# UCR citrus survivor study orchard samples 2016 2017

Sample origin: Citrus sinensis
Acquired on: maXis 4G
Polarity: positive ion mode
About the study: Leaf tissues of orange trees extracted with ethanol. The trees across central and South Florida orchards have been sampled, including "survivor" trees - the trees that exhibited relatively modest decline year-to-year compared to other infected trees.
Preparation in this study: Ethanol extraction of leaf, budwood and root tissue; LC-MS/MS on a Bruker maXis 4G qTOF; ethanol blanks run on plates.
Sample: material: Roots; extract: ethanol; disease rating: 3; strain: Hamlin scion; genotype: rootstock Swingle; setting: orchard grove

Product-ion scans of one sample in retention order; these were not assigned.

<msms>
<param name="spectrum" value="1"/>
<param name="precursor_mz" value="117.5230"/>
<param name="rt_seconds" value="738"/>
<mzs>94.941</mzs>
<intensities>100</intensities>
</msms>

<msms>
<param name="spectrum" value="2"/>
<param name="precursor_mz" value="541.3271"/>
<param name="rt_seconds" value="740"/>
<mzs>257.082 269.082 281.080 313.145 325.147 339.162 353.215 381.209 382.210 383.196 539.319 541.333</mzs>
<intensities>4 4 5 4 12 6 5 100 18 4 6 55</intensities>
</msms>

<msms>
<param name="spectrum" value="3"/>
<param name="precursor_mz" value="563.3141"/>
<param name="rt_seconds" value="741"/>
<mzs>403.140 403.189 404.190 405.196 563.315</mzs>
<intensities>2 41 8 3 100</intensities>
</msms>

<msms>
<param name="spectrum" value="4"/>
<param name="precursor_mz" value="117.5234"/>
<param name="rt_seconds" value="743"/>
<mzs>74.938 104.941</mzs>
<intensities>100 42</intensities>
</msms>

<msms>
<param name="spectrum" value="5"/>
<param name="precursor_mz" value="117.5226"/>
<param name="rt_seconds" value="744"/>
<mzs>116.973 117.068 117.958 117.981</mzs>
<intensities>100 16 46 15</intensities>
</msms>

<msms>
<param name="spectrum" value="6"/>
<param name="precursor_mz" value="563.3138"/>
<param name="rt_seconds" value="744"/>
<mzs>80.951 182.899 184.892 226.960 282.281 302.177 352.742 392.955 403.188 404.193 438.689 444.204 492.730 495.987 496.137 560.205 560.515 563.317</mzs>
<intensities>11 9 11 8 12 9 8 8 52 12 11 9 8 10 14 12 19 100</intensities>
</msms>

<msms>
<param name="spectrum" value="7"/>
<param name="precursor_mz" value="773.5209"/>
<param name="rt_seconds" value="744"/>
<mzs>184.072 195.004 195.136 229.005 311.254 381.197 396.283 495.287 519.292 520.290 572.478 573.499 759.509 769.491 770.494 771.205 771.489 773.518</mzs>
<intensities>5 9 5 5 4 4 3 7 10 4 4 5 3 5 9 4 6 100</intensities>
</msms>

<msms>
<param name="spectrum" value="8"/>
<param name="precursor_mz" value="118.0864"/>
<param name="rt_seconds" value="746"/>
<mzs>74.939 118.085</mzs>
<intensities>3 100</intensities>
</msms>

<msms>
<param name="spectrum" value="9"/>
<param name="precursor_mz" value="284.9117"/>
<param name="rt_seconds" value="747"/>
<mzs>155.073 192.871 221.905 228.901 230.867 231.880 233.903 235.902 241.270 246.910 251.910 256.893 257.880 261.893 279.904 280.916 281.910 283.273</mzs>
<intensities>12 16 12 37 13 16 38 24 12 14 15 16 16 100 73 24 12 13</intensities>
</msms>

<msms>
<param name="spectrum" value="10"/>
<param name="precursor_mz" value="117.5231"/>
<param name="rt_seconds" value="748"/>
<mzs>76.038 76.933 96.957</mzs>
<intensities>69 100 96</intensities>
</msms>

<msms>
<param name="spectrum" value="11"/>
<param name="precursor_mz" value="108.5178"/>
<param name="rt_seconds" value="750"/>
<mzs>97.010 98.014 106.017</mzs>
<intensities>57 100 63</intensities>
</msms>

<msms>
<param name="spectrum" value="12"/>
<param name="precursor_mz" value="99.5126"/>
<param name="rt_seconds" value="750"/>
<mzs>88.003 96.995 97.012 99.513</mzs>
<intensities>48 16 100 85</intensities>
</msms>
